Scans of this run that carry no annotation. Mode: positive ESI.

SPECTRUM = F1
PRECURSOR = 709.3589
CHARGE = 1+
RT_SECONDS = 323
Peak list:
86.0963/10% 104.0527/14% 130.0870/4% 175.1073/3% 183.1491/85% 185.0920/14% 203.1029/8% 211.1440/52%
211.1658/4% 272.1053/3% 279.1711/13% 314.1157/3% 316.1322/8% 342.1835/9% 376.2232/100% 507.2626/14%
544.2793/3% 709.3562/3%

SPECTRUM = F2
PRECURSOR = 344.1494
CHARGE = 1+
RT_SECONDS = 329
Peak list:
70.0655/24% 72.0807/4% 117.0343/11% 127.8952/3% 145.0294/50% 151.0762/8% 177.0562/100%

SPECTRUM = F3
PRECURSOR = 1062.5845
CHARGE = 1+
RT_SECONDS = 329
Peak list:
183.1493/10% 211.1440/8% 215.1393/24% 230.1138/9% 280.2025/8% 294.1812/9% 308.1978/22% 391.2351/22%
409.2457/30% 519.2921/20% 537.3023/37% 594.3544/15% 610.3549/12% 620.3394/23% 638.3503/86% 834.4678/16%
848.4494/25% 852.4806/100%

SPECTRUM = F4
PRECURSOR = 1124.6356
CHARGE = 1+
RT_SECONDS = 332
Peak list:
120.0803/14% 217.1333/11% 245.1281/15% 342.1808/23% 344.1816/7% 358.2119/8% 427.2706/12% 455.2650/25%
472.2920/12% 486.2704/7% 555.3282/7% 583.3237/45% 653.4003/6% 682.3910/10% 781.4587/43% 827.4285/7%
926.4958/100% 1124.6310/29%

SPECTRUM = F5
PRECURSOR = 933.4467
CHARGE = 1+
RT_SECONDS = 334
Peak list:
103.9597/2% 214.8804/2% 427.1920/11% 501.2438/3% 609.2983/3% 655.3215/10% 671.3110/4% 683.3165/4%
933.4443/100%

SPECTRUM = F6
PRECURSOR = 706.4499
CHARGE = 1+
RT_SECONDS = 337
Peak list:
126.1293/12% 140.1460/14% 147.0777/7% 169.1359/10% 183.1528/6% 197.1306/7% 212.0839/7% 227.1062/7%
239.2164/49% 244.1337/100% 266.1537/6% 267.2118/61% 364.2667/18% 375.7967/5% 440.2584/18% 463.3370/17%
533.8025/6% 565.5226/24%

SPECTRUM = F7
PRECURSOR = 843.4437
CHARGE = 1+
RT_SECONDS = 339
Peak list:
129.1021/68% 186.1561/5% 217.1338/31% 226.1553/99% 244.1678/7% 260.1977/17% 265.2827/5% 340.1324/14%
357.2505/66% 445.1819/5% 459.2070/8% 601.3638/14% 843.4377/100%

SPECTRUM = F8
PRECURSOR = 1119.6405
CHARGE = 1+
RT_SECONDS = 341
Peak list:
108.1439/4% 127.9279/4% 129.0535/4% 226.1192/21% 328.7991/6% 339.2035/11% 341.1807/7% 468.2458/18%
581.3244/11% 635.1094/8% 680.3997/10% 1119.6422/100%

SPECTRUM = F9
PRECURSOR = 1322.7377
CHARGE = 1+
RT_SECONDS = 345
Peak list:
120.0810/7% 183.1624/5% 190.8887/5% 197.1312/7% 199.1089/6% 245.1312/6% 298.1771/11% 342.1809/12%
397.2447/12% 427.2751/9% 455.2658/19% 565.4041/7% 583.3249/36% 827.4323/100% 924.9433/6% 1078.6277/18%
1322.7374/54%

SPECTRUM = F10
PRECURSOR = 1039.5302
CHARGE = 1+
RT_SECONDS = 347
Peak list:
155.0817/20% 197.1266/5% 256.1300/13% 284.1255/100% 328.1588/5% 351.2050/6% 369.2147/24% 397.2107/56%
468.2837/11% 496.2778/24% 593.2954/9% 625.3205/36% 633.5005/5% 668.9514/5% 678.5612/5% 694.3550/9%
712.3556/17% 843.4477/53%

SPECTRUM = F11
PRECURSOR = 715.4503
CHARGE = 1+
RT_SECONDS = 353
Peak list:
95.0613/6% 136.0890/72% 142.0855/5% 145.0408/5% 164.0844/65% 183.1516/8% 211.1451/8% 223.2683/5%
229.1588/96% 234.1269/7% 244.1307/6% 249.1757/31% 272.2036/5% 277.1713/100% 290.8795/5% 318.6992/5%
439.3006/26% 487.3107/22%

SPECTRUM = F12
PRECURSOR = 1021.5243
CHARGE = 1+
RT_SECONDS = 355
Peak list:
136.0759/3% 155.0815/6% 198.9455/5% 217.1341/8% 229.1554/54% 245.1295/6% 277.1562/6% 286.1777/17%
313.1554/7% 331.1647/10% 341.1528/8% 350.9573/6% 383.2314/100% 627.3514/32% 889.4831/6%

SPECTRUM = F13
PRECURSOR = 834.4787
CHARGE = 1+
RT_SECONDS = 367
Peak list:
120.0812/7% 136.0752/6% 217.1343/11% 235.1440/8% 245.1290/8% 263.1388/9% 279.1716/10% 360.1953/12%
376.2251/17% 473.2778/100% 473.3517/6%

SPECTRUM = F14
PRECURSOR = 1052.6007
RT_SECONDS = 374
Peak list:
120.0801/11% 217.1327/10% 245.1124/100% 246.1152/10% 308.1960/9% 342.1798/17% 355.1594/7% 409.2439/9%
455.2628/15% 472.2882/9% 537.3008/7% 583.3204/39% 584.3234/12% 620.3358/11% 638.3464/14% 827.4231/41%
828.4254/25% 1032.6008/9%

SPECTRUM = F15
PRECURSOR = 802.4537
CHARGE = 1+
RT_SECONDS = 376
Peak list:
120.0808/5% 194.8293/4% 203.1215/4% 217.1340/12% 221.8963/4% 245.1298/8% 342.1797/4% 360.1945/7%
376.2269/15% 410.7449/4% 473.2779/100% 473.3513/6% 690.5709/5%

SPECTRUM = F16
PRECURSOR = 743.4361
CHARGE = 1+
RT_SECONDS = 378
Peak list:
83.0862/6% 93.0709/6% 95.0867/13% 97.1024/7% 120.0820/9% 135.1185/6% 144.1042/12% 217.1344/7%
245.1331/9% 279.1749/5% 294.2842/5% 342.1863/5% 360.1973/5% 376.2308/11% 377.2327/9% 473.2852/42%
474.2876/81% 603.5460/100%

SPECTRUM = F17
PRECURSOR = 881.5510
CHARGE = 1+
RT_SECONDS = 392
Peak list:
183.1504/20% 211.1455/10% 217.1344/10% 310.2143/19% 320.9152/9% 446.0921/9% 473.2777/100% 474.2812/19%
475.2840/22% 644.8207/9%

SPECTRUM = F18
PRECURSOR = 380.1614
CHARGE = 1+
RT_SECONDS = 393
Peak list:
70.0655/21% 77.9270/3% 81.9871/4% 108.0655/4% 130.0662/13% 139.1805/4% 144.1703/4% 227.1201/95%
255.1154/100% 283.1112/12% 358.2992/5%

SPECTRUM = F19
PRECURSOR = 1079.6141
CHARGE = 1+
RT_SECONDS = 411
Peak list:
120.0804/4% 169.1331/9% 217.1333/9% 245.1281/6% 279.1705/5% 342.1811/4% 360.1914/5% 376.2233/10%
381.2139/7% 409.2082/12% 473.2751/100% 508.2764/12% 572.3444/3% 607.3442/4%

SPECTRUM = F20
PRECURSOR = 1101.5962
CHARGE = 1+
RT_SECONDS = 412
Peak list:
110.8869/3% 206.8429/4% 460.6784/4% 503.5028/5% 640.4409/4% 841.4449/6% 944.4881/11% 988.5156/23%
1057.5557/7% 1101.5967/100%

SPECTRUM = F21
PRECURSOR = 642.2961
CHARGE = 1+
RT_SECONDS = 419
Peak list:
227.1187/26% 255.1137/100% 283.1092/72% 326.7947/4% 356.8164/5% 380.1634/29%

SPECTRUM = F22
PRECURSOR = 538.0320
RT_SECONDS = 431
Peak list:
94.1229/6% 161.9915/6% 313.7825/100% 334.3607/6% 369.8445/26% 370.2460/15% 382.0713/6% 425.9067/8%

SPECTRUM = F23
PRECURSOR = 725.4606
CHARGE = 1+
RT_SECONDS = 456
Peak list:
120.0823/10% 126.1290/10% 217.1367/13% 225.2001/11% 245.1319/9% 253.1943/10% 279.1742/7% 360.1986/9%
376.2307/12% 413.2070/5% 473.2849/100% 716.0804/5%

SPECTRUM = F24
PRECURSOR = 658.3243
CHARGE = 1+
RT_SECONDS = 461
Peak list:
89.0596/9% 130.0659/4% 183.1492/6% 227.1180/26% 255.0819/4% 255.1127/100% 283.1080/70% 380.1610/35%
394.0882/4%

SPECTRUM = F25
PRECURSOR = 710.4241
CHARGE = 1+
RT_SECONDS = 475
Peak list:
120.0833/13% 152.9573/4% 217.1391/12% 245.1316/8% 279.1749/10% 335.2136/6% 342.1906/7% 360.1986/7%
376.2332/15% 473.2882/100% 512.5547/5%

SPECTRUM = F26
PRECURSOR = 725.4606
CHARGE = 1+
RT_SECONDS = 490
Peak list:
98.0609/5% 120.0824/6% 126.1294/8% 217.1371/15% 225.1994/11% 245.1317/7% 253.1932/6% 279.1739/9%
342.1865/7% 342.3830/4% 360.1959/6% 376.2295/10% 418.6879/4% 473.2852/100%

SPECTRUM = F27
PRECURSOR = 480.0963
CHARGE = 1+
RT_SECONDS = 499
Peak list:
89.0596/6% 105.9792/6% 188.0800/5% 223.0460/8% 224.0487/6% 224.0712/100% 239.0395/8% 240.0484/42%
241.0562/40% 256.0421/8% 257.0335/34% 272.7415/5% 355.0884/34% 480.0966/9%

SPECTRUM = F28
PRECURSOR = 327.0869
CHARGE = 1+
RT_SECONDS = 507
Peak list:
88.1085/5% 89.0597/13% 109.1024/5% 145.8328/5% 181.0138/20% 198.0154/6% 312.0646/73% 327.0878/100%

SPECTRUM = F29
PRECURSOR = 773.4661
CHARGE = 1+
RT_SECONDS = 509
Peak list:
107.0665/4% 194.8360/6% 199.2121/6% 280.3317/7% 425.4755/7% 632.5717/17% 688.3793/9% 773.4659/100%

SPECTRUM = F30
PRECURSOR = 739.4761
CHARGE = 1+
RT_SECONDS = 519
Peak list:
101.0289/6% 102.0516/7% 120.0820/6% 134.1607/7% 140.1451/10% 217.1368/13% 239.2153/12% 242.2870/6%
245.1308/9% 279.1753/14% 285.2322/6% 376.2300/19% 473.2852/100% 550.4951/7%

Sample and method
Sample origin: Escherichia coli
Mass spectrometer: Orbitrap ID-X
Sample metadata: medium: LB; extract: methanol pellet extraction; method: Orbitrap ID-X LC-MS/MS
Title: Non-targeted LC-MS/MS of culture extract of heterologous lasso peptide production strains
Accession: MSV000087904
